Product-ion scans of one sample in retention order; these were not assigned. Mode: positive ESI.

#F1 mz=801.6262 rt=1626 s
m/z 311.1890(1.00) 293.1781(0.24) 329.1996(0.20) 312.1929(0.07).

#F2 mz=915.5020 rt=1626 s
m/z 915.5037(1.00) 341.1487(0.53) 345.1410(0.48) 343.1436(0.46) 661.2787(0.33) 339.1285(0.25) 344.1444(0.20) 277.2149(0.17) 342.1469(0.12) 325.1311(0.11).

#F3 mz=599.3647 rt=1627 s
m/z 345.1410(1.00) 344.1440(0.29) 277.2155(0.28) 59.0499(0.16) 327.1298(0.15) 343.1430(0.14) 323.1945(0.09) 346.1452(0.08) 259.2056(0.08) 321.1398(0.07).

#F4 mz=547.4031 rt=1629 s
m/z 311.1890(1.00) 184.0733(0.38) 293.1781(0.26) 329.1995(0.18) 312.1922(0.08).

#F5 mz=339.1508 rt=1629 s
m/z 311.1892(1.00) 293.1778(0.26) 329.2001(0.18) 319.1254(0.09) 312.1935(0.07) 321.1410(0.06) 66.9796(0.06) 217.1955(0.04) 339.1526(0.03) 69.0705(0.03).

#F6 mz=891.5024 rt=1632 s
m/z 891.5045(1.00) 637.2798(0.15) 315.1296(0.14) 655.2899(0.11) 319.1289(0.09) 317.1272(0.07) 636.2839(0.05) 321.1411(0.05) 318.1311(0.04) 317.1459(0.04).

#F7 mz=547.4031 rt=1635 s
m/z 311.1888(1.00) 184.0732(0.52) 293.1777(0.27) 329.1995(0.18) 312.1923(0.08).

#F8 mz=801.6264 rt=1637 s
m/z 311.1890(1.00) 293.1780(0.27) 329.1995(0.19) 312.1925(0.08).

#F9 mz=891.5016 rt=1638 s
m/z 891.5048(1.00) 637.2789(0.15) 315.1298(0.12) 655.2896(0.12) 317.1281(0.09) 319.1289(0.08) 636.2836(0.06) 321.1412(0.05) 251.2008(0.04) 318.1254(0.04).

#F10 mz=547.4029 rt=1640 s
m/z 311.1890(1.00) 184.0733(0.53) 293.1779(0.26) 329.1999(0.18) 312.1924(0.08).

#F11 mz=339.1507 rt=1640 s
m/z 311.1889(1.00) 293.1778(0.23) 329.1997(0.19) 312.1924(0.08) 321.1415(0.07) 319.1258(0.07) 217.1963(0.04) 66.9956(0.04) 339.1534(0.03) 325.1689(0.03).

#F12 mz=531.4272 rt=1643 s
m/z 313.2220(1.00) 295.2115(0.57) 331.2326(0.40) 314.2244(0.12) 375.1870(0.11) 277.1982(0.08) 296.2135(0.07) 332.2354(0.05).

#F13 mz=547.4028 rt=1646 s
m/z 311.1891(1.00) 184.0733(0.63) 293.1780(0.26) 329.2000(0.18) 312.1930(0.08).

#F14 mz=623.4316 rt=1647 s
m/z 369.2086(1.00) 184.0735(0.15) 309.2030(0.12) 370.2119(0.09) 313.1827(0.09) 337.2708(0.08) 623.4267(0.07) 104.1074(0.06) 327.1613(0.06) 367.1938(0.05).

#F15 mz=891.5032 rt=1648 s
m/z 891.5053(1.00) 637.2784(0.14) 655.2906(0.11) 315.1305(0.11) 317.1268(0.07) 319.1291(0.06) 321.1425(0.06) 251.2015(0.04) 316.1341(0.04) 654.2957(0.04).

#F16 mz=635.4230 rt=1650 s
m/z 381.1990(1.00) 380.2024(0.30) 379.2004(0.14) 307.1619(0.09) 95.0859(0.07) 382.2029(0.06) 81.0704(0.05) 83.0861(0.05) 109.1015(0.04) 97.1017(0.04).

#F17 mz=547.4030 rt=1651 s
m/z 311.1892(1.00) 184.0734(0.71) 293.1782(0.25) 329.1996(0.18) 312.1926(0.08) 86.0971(0.03).

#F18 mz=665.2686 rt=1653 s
m/z 337.2712(1.00) 350.9870(0.59) 184.0730(0.24) 299.1960(0.19) 338.2747(0.13) 633.2944(0.08) 90.9770(0.08) 585.3344(0.06) 86.0969(0.06) 327.1602(0.05).

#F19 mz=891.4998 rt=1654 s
m/z 891.5054(1.00) 315.1292(0.15) 637.2804(0.14) 655.2871(0.11) 475.2552(0.09) 319.1286(0.08) 317.1484(0.07) 321.1397(0.05) 317.1218(0.04) 351.1678(0.04).

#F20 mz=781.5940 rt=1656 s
m/z 337.2710(1.00) 467.3119(0.19) 338.2753(0.10) 104.1074(0.03).

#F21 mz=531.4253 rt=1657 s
m/z 313.2221(1.00) 295.2115(0.58) 331.2326(0.44) 375.1871(0.38) 104.1074(0.16) 314.2243(0.14) 473.2633(0.13) 277.2018(0.08) 332.2341(0.07) 296.2127(0.07).

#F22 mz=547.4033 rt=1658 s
m/z 311.1891(1.00) 184.0733(0.72) 293.1779(0.28) 329.1998(0.18) 312.1927(0.07) 104.1075(0.04) 86.0969(0.04).

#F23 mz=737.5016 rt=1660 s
m/z 737.5013(1.00) 311.1884(0.17) 327.1846(0.12) 309.1725(0.08) 104.1070(0.05) 719.4899(0.04) 345.1945(0.04) 467.3107(0.03) 483.2762(0.03) 293.1754(0.03).

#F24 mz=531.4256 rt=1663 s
m/z 313.2221(1.00) 295.2115(0.57) 331.2328(0.44) 375.1870(0.36) 104.1072(0.14) 473.2646(0.13) 314.2245(0.12) 317.1465(0.08) 296.2134(0.07) 277.2027(0.06).

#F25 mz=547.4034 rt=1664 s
m/z 311.1891(1.00) 184.0733(0.75) 293.1782(0.27) 329.1997(0.19) 312.1926(0.07) 104.1072(0.05).

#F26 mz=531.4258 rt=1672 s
m/z 313.2221(1.00) 295.2114(0.54) 331.2329(0.42) 104.1072(0.14) 375.1855(0.12) 314.2260(0.10) 473.2633(0.08) 317.1480(0.08) 296.2143(0.07) 277.2011(0.07).

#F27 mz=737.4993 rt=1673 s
m/z 737.5008(1.00) 86.0967(0.03) 567.9100(0.02) 184.0737(0.02).

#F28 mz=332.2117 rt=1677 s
m/z 332.2123(1.00) 270.2698(0.64) 304.8645(0.33) 260.8748(0.30) 98.9846(0.29) 269.2665(0.19) 286.8540(0.12) 303.8677(0.11) 259.8779(0.09) 268.2632(0.08).

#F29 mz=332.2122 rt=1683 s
m/z 332.2125(1.00) 270.2699(0.64) 304.8646(0.35) 260.8749(0.33) 98.9846(0.32) 269.2668(0.17) 286.8541(0.11) 303.8675(0.11) 259.8776(0.10) 271.2731(0.07).

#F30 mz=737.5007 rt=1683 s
m/z 737.5010(1.00) 104.1073(0.04) 90.9774(0.04) 494.4574(0.02) 86.0974(0.02) 567.1575(0.02) 411.1767(0.02) 382.9549(0.02).

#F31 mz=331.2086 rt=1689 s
m/z 269.2666(1.00) 331.2088(0.88) 98.9846(0.26) 302.8668(0.18) 268.2634(0.15) 258.8771(0.14) 270.2698(0.14) 284.8560(0.05).

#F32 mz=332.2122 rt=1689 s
m/z 332.2122(1.00) 270.2697(0.67) 304.8645(0.37) 98.9845(0.34) 260.8747(0.32) 269.2666(0.22) 303.8674(0.12) 286.8539(0.10) 259.8778(0.09) 268.2635(0.08).

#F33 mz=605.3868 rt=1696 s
m/z 605.3909(1.00) 311.1884(0.04) 69.0704(0.04) 184.0731(0.03) 359.3078(0.02) 236.8347(0.02) 111.1170(0.02) 351.8209(0.02) 89.0604(0.02) 432.0321(0.02).

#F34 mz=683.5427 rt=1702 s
m/z 353.2659(1.00) 352.9840(0.09) 354.2685(0.04) 321.1414(0.04) 317.1453(0.03).

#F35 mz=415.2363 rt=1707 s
m/z 313.2046(1.00) 331.2152(0.90) 295.1928(0.17) 332.2188(0.08) 314.2078(0.08) 149.0120(0.04) 369.2327(0.03).

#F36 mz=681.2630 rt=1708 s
m/z 350.9867(1.00) 353.2654(0.31) 274.9793(0.19) 272.9822(0.17) 348.9876(0.06) 317.1444(0.06) 184.0731(0.06) 354.2701(0.05) 349.9931(0.05) 59.0499(0.04).

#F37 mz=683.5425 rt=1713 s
m/z 353.2659(1.00) 104.1073(0.14) 354.2692(0.11) 203.0082(0.10) 184.0735(0.05) 352.9818(0.05) 359.0284(0.05) 315.1293(0.05) 321.1399(0.03).

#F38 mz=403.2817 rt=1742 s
m/z 403.2820(1.00) 359.1407(0.02) 331.2087(0.02) 313.2000(0.02) 357.2126(0.01) 184.0735(0.01) 102.9660(0.01) 83.0856(0.01).

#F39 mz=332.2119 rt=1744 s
m/z 332.2122(1.00) 270.2697(0.62) 304.8645(0.38) 260.8746(0.33) 98.9845(0.25) 269.2666(0.17) 303.8671(0.13) 286.8542(0.11) 259.8775(0.10) 268.2631(0.07).

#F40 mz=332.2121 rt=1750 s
m/z 332.2124(1.00) 270.2699(0.60) 304.8646(0.35) 260.8748(0.32) 98.9846(0.28) 269.2666(0.17) 303.8673(0.12) 259.8776(0.11) 286.8539(0.11) 268.2635(0.06).

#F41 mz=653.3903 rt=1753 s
m/z 573.4319(1.00) 574.4354(0.16) 325.2724(0.14) 513.0573(0.11) 184.0735(0.10) 573.3372(0.09) 104.1074(0.09) 360.8618(0.04) 89.0600(0.04) 59.0500(0.03).

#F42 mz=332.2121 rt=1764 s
m/z 332.2124(1.00) 270.2698(0.63) 304.8645(0.43) 260.8747(0.37) 98.9846(0.25) 269.2668(0.18) 303.8673(0.14) 286.8539(0.12) 259.8775(0.11) 268.2637(0.08).

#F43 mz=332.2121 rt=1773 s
m/z 332.2121(1.00) 270.2697(0.62) 304.8645(0.44) 260.8746(0.37) 98.9845(0.30) 269.2667(0.20) 303.8671(0.14) 286.8541(0.13) 259.8774(0.12) 268.2633(0.07).

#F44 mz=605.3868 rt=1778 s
m/z 605.3882(1.00) 104.1071(0.09) 525.3139(0.03) 524.0958(0.02) 247.2411(0.02) 379.2220(0.02) 398.2198(0.02) 113.8939(0.02) 140.0917(0.02).

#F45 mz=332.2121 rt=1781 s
m/z 332.2125(1.00) 270.2699(0.63) 304.8647(0.40) 260.8748(0.32) 98.9846(0.29) 269.2667(0.19) 303.8674(0.14) 259.8775(0.11) 286.8533(0.11) 268.2636(0.07).

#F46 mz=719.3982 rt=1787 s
m/z 719.3963(1.00) 89.0600(0.05) 184.0733(0.04) 104.1068(0.02) 618.1090(0.02) 85.1013(0.02) 534.5873(0.02) 90.9772(0.02) 447.0377(0.02).

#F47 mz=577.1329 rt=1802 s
m/z 345.1769(1.00) 349.1723(0.96) 347.1743(0.75) 519.1268(0.40) 348.1757(0.37) 346.1806(0.22) 363.1888(0.18) 501.1167(0.15) 365.1833(0.13) 343.1609(0.12).

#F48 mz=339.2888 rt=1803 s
m/z 339.2878(1.00) 95.0859(0.56) 83.0860(0.52) 69.0705(0.48) 311.1887(0.44) 97.1015(0.43) 81.0704(0.38) 109.1014(0.32) 135.1169(0.32) 121.1013(0.29).

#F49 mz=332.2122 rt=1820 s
m/z 332.2126(1.00) 270.2698(0.65) 304.8646(0.39) 260.8747(0.34) 98.9846(0.29) 269.2667(0.18) 303.8675(0.13) 259.8780(0.12) 286.8540(0.12) 268.2632(0.07).

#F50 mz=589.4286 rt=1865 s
m/z 589.4285(1.00) 90.9774(0.02) 501.2264(0.02) 89.0600(0.02) 139.0158(0.02) 59.0499(0.02) 104.1072(0.02) 81.0702(0.02) 65.0894(0.01) 107.0641(0.01).

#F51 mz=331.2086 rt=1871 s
m/z 331.2090(1.00) 269.2668(0.98) 98.9846(0.25) 302.8669(0.20) 258.8772(0.16) 268.2634(0.14) 270.2698(0.14) 284.8566(0.06).

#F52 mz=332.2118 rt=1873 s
m/z 332.2123(1.00) 270.2697(0.58) 304.8647(0.39) 260.8747(0.33) 98.9845(0.25) 269.2668(0.16) 303.8675(0.13) 286.8537(0.11) 259.8774(0.11) 268.2634(0.07).

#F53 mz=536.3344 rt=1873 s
m/z 206.0422(1.00) 184.0736(0.20) 104.1072(0.15) 299.0619(0.13) 353.2810(0.11) 167.0553(0.07) 262.2536(0.06).

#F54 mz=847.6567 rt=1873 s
m/z 435.3231(1.00) 453.3331(0.18) 436.3273(0.16) 184.0736(0.08).

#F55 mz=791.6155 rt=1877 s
m/z 379.2817(1.00) 380.2581(0.72) 59.0498(0.08) 184.0739(0.07) 121.0284(0.04).

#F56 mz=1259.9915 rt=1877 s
m/z 435.3230(1.00) 453.3353(0.16) 436.3279(0.11).

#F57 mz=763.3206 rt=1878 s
m/z 350.9869(1.00) 184.0732(0.24) 272.9819(0.19) 274.9796(0.18) 348.9909(0.16) 349.9886(0.04) 89.0604(0.04) 627.8138(0.04) 59.0499(0.03).

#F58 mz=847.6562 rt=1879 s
m/z 435.3234(1.00) 453.3340(0.19) 436.3262(0.13) 66.9932(0.05).

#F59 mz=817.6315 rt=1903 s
m/z 435.3232(1.00) 184.0734(0.21) 436.3243(0.11).

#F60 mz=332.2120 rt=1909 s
m/z 332.2124(1.00) 270.2698(0.55) 304.8647(0.35) 260.8748(0.31) 98.9846(0.24) 269.2668(0.16) 303.8673(0.12) 286.8540(0.11) 259.8774(0.10) 268.2636(0.06).

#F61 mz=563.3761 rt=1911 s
m/z 563.3769(1.00) 184.0734(0.15) 104.1074(0.11) 86.0970(0.01) 364.7794(0.01).

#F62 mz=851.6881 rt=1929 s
m/z 437.3385(1.00) 438.3421(0.12) 184.0739(0.10) 436.3293(0.04) 104.1074(0.04).

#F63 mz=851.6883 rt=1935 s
m/z 437.3392(1.00) 66.9042(0.40) 184.0725(0.27) 104.1074(0.24) 438.3431(0.07) 487.0102(0.05) 90.9770(0.04) 427.6947(0.04) 95.8906(0.04) 559.9379(0.04).

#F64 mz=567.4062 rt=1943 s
m/z 333.2483(1.00) 329.1772(0.61) 347.1876(0.49) 353.1817(0.16) 327.1604(0.13) 309.1500(0.13) 334.2505(0.12) 315.2386(0.10) 311.1654(0.10) 507.1913(0.06).

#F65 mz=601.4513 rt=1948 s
m/z 345.2097(1.00) 363.2204(0.34) 334.2513(0.11) 346.2136(0.09) 335.2466(0.08) 59.0500(0.08) 333.2483(0.06) 101.0602(0.06) 573.0178(0.04) 345.1641(0.04).

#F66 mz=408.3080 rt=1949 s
m/z 81.0191(1.00) 250.1777(0.60) 94.0268(0.38) 266.1723(0.20) 178.1201(0.15) 164.1046(0.14) 150.0890(0.13) 206.1513(0.12) 101.0600(0.11) 192.1358(0.09).

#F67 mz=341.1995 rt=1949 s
m/z 313.2047(1.00) 331.2151(0.89) 321.1410(0.17) 295.1927(0.16) 319.1257(0.09) 332.2186(0.07) 314.2084(0.07) 57.0700(0.04) 81.0703(0.04) 95.0857(0.04).

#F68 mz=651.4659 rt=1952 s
m/z 345.2099(1.00) 363.2208(0.29) 104.1074(0.13) 313.2043(0.07) 331.2160(0.07) 346.2137(0.06) 184.0734(0.04) 371.1747(0.03).

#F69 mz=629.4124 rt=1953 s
m/z 373.1726(1.00) 372.1761(0.34) 305.2473(0.19) 355.1620(0.18) 371.1735(0.16) 374.1753(0.07) 301.1409(0.06) 351.2256(0.06) 354.1646(0.06) 175.1117(0.06).

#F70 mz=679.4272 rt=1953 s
m/z 373.1724(1.00) 372.1756(0.40) 355.1616(0.19) 305.2469(0.19) 371.1757(0.19) 351.2279(0.13) 354.1675(0.09) 374.1769(0.08) 184.0741(0.07) 243.0373(0.04).

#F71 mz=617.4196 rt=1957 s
m/z 361.1823(1.00) 59.0500(0.20) 362.1862(0.12) 359.1664(0.09) 117.0913(0.07) 291.1935(0.06) 317.1455(0.06) 360.1856(0.06) 329.2330(0.05) 89.0603(0.04).

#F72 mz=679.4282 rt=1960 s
m/z 373.1725(1.00) 372.1758(0.32) 355.1619(0.18) 371.1752(0.17) 305.2472(0.14) 351.2271(0.08) 374.1784(0.08) 243.0374(0.06) 89.0603(0.05) 354.1678(0.04).

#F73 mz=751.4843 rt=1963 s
m/z 369.1768(1.00) 371.1925(0.73) 351.1652(0.16) 370.1810(0.11) 751.4922(0.10) 305.2471(0.10) 367.1634(0.09) 345.2093(0.06) 81.0704(0.05).

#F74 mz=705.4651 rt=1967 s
m/z 375.1883(1.00) 374.1911(0.33) 373.1840(0.20) 376.1921(0.08) 184.0740(0.08) 95.0860(0.07) 81.0705(0.04).

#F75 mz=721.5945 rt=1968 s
m/z 405.2969(1.00) 339.2858(0.49) 89.0602(0.07) 357.2110(0.06) 369.1786(0.05) 260.1777(0.04) 341.2901(0.04) 90.9768(0.04) 513.0634(0.04) 120.9969(0.04).

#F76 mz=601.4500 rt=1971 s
m/z 345.2098(1.00) 371.1932(0.37) 373.1891(0.36) 363.2204(0.30) 346.2138(0.13) 374.1909(0.09) 101.0602(0.08) 59.0500(0.07) 372.1952(0.05) 543.1453(0.05).

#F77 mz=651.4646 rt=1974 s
m/z 345.2097(1.00) 363.2205(0.34) 104.1073(0.12) 346.2115(0.09) 184.0733(0.06) 369.1762(0.05).

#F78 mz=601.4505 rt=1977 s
m/z 345.2096(1.00) 363.2205(0.27) 371.1937(0.21) 373.1888(0.19) 59.0499(0.12) 346.2139(0.09) 101.0601(0.07) 345.1619(0.05) 374.1912(0.05) 364.2229(0.03).

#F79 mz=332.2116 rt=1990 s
m/z 332.2122(1.00) 270.2699(0.59) 304.8646(0.40) 260.8748(0.35) 98.9846(0.22) 269.2668(0.17) 303.8676(0.14) 286.8541(0.13) 259.8776(0.11) 268.2638(0.06).

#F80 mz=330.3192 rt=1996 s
m/z 268.2632(1.00) 269.2666(0.57) 98.9845(0.10) 302.8668(0.07) 258.8770(0.05).

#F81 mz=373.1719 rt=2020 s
m/z 373.1737(1.00) 305.2469(0.49) 95.0859(0.40) 81.0703(0.39) 93.0704(0.37) 133.1011(0.36) 175.1118(0.34) 355.1609(0.32) 105.0701(0.31) 121.1012(0.29).

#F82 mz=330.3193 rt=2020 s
m/z 268.2632(1.00) 269.2666(0.72) 98.9845(0.12) 302.8668(0.10) 258.8768(0.08) 270.2692(0.04).

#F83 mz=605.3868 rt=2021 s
m/z 605.3882(1.00) 349.1736(0.02) 416.7252(0.02) 471.1981(0.02) 347.1762(0.02) 265.1304(0.02) 58.9889(0.01).

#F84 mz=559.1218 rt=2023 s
m/z 59.0499(1.00) 369.1780(0.49) 373.1727(0.46) 371.1728(0.40) 117.0915(0.27) 305.2480(0.22) 372.1766(0.17) 370.1797(0.11) 311.2569(0.09) 353.1633(0.05).

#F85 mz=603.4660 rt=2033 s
m/z 339.2205(1.00) 347.1739(0.33) 321.2091(0.33) 357.2309(0.16) 345.1541(0.10) 340.2243(0.09) 348.1750(0.05) 346.1825(0.04) 349.1710(0.04) 365.1811(0.04).

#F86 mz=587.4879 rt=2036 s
m/z 341.2534(1.00) 323.2427(0.47) 359.2642(0.25) 342.2554(0.11) 305.2320(0.10) 345.1770(0.09) 59.0499(0.08) 379.1819(0.06) 324.2437(0.06) 343.1627(0.06).

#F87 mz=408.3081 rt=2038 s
m/z 81.0190(1.00) 250.1775(0.56) 94.0268(0.40) 164.1046(0.17) 178.1201(0.17) 150.0887(0.15) 206.1515(0.13) 101.0601(0.13) 136.0737(0.10) 192.1353(0.10).

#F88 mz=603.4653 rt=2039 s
m/z 339.2203(1.00) 321.2090(0.31) 347.1739(0.26) 357.2306(0.16) 340.2238(0.09) 345.1602(0.08) 365.1841(0.06) 348.1754(0.05) 349.1713(0.04) 346.1834(0.03).

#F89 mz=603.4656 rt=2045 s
m/z 339.2204(1.00) 321.2091(0.34) 347.1732(0.20) 357.2307(0.19) 340.2234(0.10) 345.1588(0.06) 66.9637(0.04) 365.1833(0.04) 322.2144(0.04) 348.1759(0.03).

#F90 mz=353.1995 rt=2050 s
m/z 84.9602(1.00) 353.1992(0.73) 339.2201(0.40) 102.9706(0.19) 321.2091(0.13) 319.1422(0.11) 120.9810(0.06) 317.1256(0.04) 57.0706(0.04) 340.2239(0.03).

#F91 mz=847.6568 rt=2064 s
m/z 435.3234(1.00) 184.0730(0.29) 436.3267(0.16).

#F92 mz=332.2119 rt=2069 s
m/z 332.2122(1.00) 270.2697(0.59) 304.8644(0.41) 260.8747(0.33) 98.9845(0.21) 269.2666(0.17) 303.8673(0.15) 286.8539(0.12) 259.8775(0.12) 268.2633(0.06).

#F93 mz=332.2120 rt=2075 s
m/z 332.2120(1.00) 270.2695(0.57) 304.8643(0.42) 260.8745(0.37) 98.9845(0.21) 269.2664(0.16) 303.8670(0.15) 286.8535(0.13) 259.8772(0.12) 268.2630(0.08).

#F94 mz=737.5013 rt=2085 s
m/z 737.5036(1.00) 90.9772(0.03) 347.1765(0.03) 163.8388(0.02) 563.6619(0.02) 484.2957(0.02) 184.0739(0.02) 343.1642(0.02) 258.8276(0.02) 627.8233(0.02).

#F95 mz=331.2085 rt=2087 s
m/z 331.2087(1.00) 269.2666(0.93) 302.8666(0.23) 98.9845(0.23) 258.8770(0.19) 268.2633(0.15) 270.2698(0.14) 284.8565(0.05) 240.8660(0.03).

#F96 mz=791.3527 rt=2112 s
m/z 350.9868(1.00) 184.0733(0.55) 348.9906(0.16) 274.9803(0.16) 59.0498(0.13) 349.1692(0.05) 185.0764(0.04) 272.9808(0.04) 391.6995(0.04) 351.9899(0.04).

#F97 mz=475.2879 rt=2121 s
m/z 475.2817(1.00) 339.2205(0.65) 321.2089(0.36) 86.0969(0.14) 340.7987(0.09) 340.2244(0.08) 357.2307(0.07) 431.2185(0.07) 57.0707(0.06) 417.2404(0.06).

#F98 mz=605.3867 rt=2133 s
m/z 605.3879(1.00) 339.2201(0.03) 347.1558(0.03) 340.2233(0.03) 59.0498(0.03) 349.1721(0.03) 104.1071(0.02) 90.9768(0.02) 169.1249(0.02) 356.7921(0.02).

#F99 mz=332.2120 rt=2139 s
m/z 332.2123(1.00) 270.2697(0.57) 304.8645(0.41) 260.8748(0.34) 98.9846(0.19) 269.2666(0.16) 303.8675(0.15) 259.8775(0.13) 286.8540(0.11) 268.2638(0.07).

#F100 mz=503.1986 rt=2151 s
m/z 278.9485(1.00) 277.9516(0.23) 260.9379(0.20) 276.9497(0.16) 216.9480(0.10) 149.0232(0.06) 403.2298(0.06) 71.0861(0.05) 259.9411(0.05) 279.9518(0.05).

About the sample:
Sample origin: Bathymodiolus azoricus
Mass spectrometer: Q Exactive
Preparation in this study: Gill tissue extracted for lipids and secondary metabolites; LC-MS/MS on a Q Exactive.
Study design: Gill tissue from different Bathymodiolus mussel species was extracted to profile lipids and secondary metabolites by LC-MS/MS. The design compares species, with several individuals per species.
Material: gill tissue
Dataset: Bathymodiolus comp
